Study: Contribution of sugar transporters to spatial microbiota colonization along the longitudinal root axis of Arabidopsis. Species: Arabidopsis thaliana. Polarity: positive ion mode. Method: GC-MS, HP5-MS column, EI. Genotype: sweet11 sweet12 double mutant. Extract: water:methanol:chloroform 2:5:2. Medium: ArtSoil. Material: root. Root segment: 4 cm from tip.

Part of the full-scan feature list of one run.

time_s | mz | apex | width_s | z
1023 | 339.3 | 4.9e3 | 2 | -
1023 | 87.0 | 4.8e3 | 2 | -
1023 | 210.2 | 4.3e3 | 2 | -
1023 | 113.0 | 4.2e3 | 2 | -
1023 | 153.1 | 3.7e3 | 1 | -
1023 | 110.1 | 3.7e3 | 2 | -
1023 | 216.1 | 3.6e3 | 2 | -
1023 | 167.0 | 3.4e3 | 2 | -
1023 | 189.1 | 3.3e3 | 2 | -
1023 | 312.2 | 2.9e3 | 1 | -
1023 | 140.1 | 2.8e3 | 2 | -
1023 | 100.0 | 2.5e3 | 2 | -
1023 | 266.2 | 2.5e3 | 2 | -
1023 | 163.1 | 2.4e3 | 2 | -
1023 | 325.2 | 2.3e3 | 2 | 1
1023 | 141.0 | 2.3e3 | 2 | -
1023 | 224.1 | 2.2e3 | 2 | -
1023 | 205.0 | 1.9e3 | 5 | -
1023 | 177.0 | 1.8e3 | 2 | -
1023 | 238.1 | 1.8e3 | 1 | -
1023 | 265.1 | 1.7e3 | 2 | -
1023 | 182.1 | 1.7e3 | 2 | -
1023 | 102.0 | 1.5e3 | 2 | -
1024 | 286.2 | 2.8e3 | 2 | 1
1024 | 106.0 | 2.3e3 | 2 | -
1026 | 217.1 | 6.6e3 | 3 | -
1026 | 369.1 | 5.7e3 | 2 | -
1026 | 230.1 | 3.9e3 | 3 | -
1026 | 423.1 | 3.1e3 | 2 | -
1026 | 181.0 | 3.1e3 | 2 | -
1026 | 225.0 | 2.8e3 | 2 | -
1026 | 389.1 | 2.4e3 | 2 | 1
1026 | 373.1 | 2.2e3 | 2 | -
1026 | 142.0 | 2.0e3 | 3 | -
1026 | 331.1 | 1.8e3 | 5 | -
1026 | 319.1 | 1.7e3 | 2 | -
1026 | 367.0 | 1.6e3 | 2 | 1
1026 | 191.0 | 1.1e4 | 2 | 1
1026 | 398.1 | 6.2e3 | 2 | 1
1026 | 587.3 | 5.7e3 | 2 | 1
1026 | 270.0 | 5.0e3 | 2 | -
1026 | 204.1 | 4.8e3 | 3 | -
1026 | 345.1 | 4.5e3 | 2 | 1
1026 | 318.1 | 4.2e3 | 2 | -
1026 | 305.1 | 3.8e3 | 2 | -
1026 | 407.1 | 3.3e3 | 2 | 1
1026 | 370.1 | 3.1e3 | 2 | -
1026 | 394.1 | 2.7e3 | 2 | -
1026 | 387.1 | 2.7e3 | 2 | 1
1026 | 169.0 | 2.4e3 | 3 | -
1026 | 245.1 | 2.4e3 | 4 | -
1026 | 308.0 | 2.4e3 | 2 | -
1026 | 433.2 | 2.3e3 | 2 | -
1026 | 497.2 | 2.2e3 | 2 | 1
1026 | 432.2 | 1.9e3 | 2 | -
1026 | 381.1 | 1.6e3 | 2 | 1
1026 | 424.1 | 1.6e3 | 2 | 1
1026 | 422.1 | 6.0e3 | 2 | -
1026 | 239.1 | 4.3e3 | 2 | -
1026 | 306.1 | 2.2e3 | 2 | -
1026 | 190.0 | 1.6e3 | 3 | -
1026 | 589.2 | 1.8e3 | 2 | -
1027 | 218.1 | 2.5e3 | 6 | -
1027 | 242.1 | 1.3e4 | 2 | -
1027 | 156.1 | 9.4e3 | 2 | -
1027 | 183.1 | 5.8e3 | 2 | 1
1027 | 326.1 | 2.5e3 | 2 | -
1027 | 259.1 | 1.8e3 | 2 | -
1027 | 216.0 | 1.5e3 | 2 | -
1027 | 325.1 | 6.1e3 | 1 | -
1027 | 128.1 | 6.0e3 | 2 | -
1027 | 324.1 | 2.2e3 | 1 | -
1027 | 210.0 | 2.1e3 | 2 | -
1027 | 297.1 | 2.0e3 | 2 | -
1027 | 516.2 | 2.0e3 | 2 | 1
1027 | 426.1 | 1.7e3 | 1 | 1
1027 | 274.1 | 1.6e3 | 2 | -
1028 | 100.0 | 2.7e3 | 2 | -
1032 | 393.2 | 1.7e3 | 1 | -
1032 | 189.0 | 1.6e3 | 2 | -
1032 | 333.1 | 1.3e4 | 2 | 1
1032 | 103.0 | 5.7e3 | 2 | -
1032 | 172.1 | 2.4e3 | 2 | -
1032 | 394.1 | 2.1e3 | 2 | -
1037 | 253.0 | 2.7e3 | 4 | -
1037 | 205.0 | 1.1e4 | 2 | -
1037 | 133.0 | 9.9e3 | 2 | -
1037 | 339.0 | 9.1e3 | 2 | -
1037 | 461.0 | 8.5e3 | 2 | 1
1037 | 248.9 | 4.6e3 | 2 | 1
1037 | 400.0 | 4.6e3 | 1 | -
1037 | 266.0 | 4.5e3 | 2 | -
1037 | 251.0 | 4.3e3 | 1 | -
1037 | 206.1 | 4.2e3 | 1 | -
1037 | 280.1 | 3.5e3 | 1 | -
1037 | 192.0 | 3.0e3 | 2 | -
1037 | 219.1 | 2.8e3 | 2 | -
1037 | 382.9 | 2.4e3 | 2 | 1
1037 | 235.0 | 2.3e3 | 2 | 1
1037 | 353.1 | 2.2e3 | 2 | -
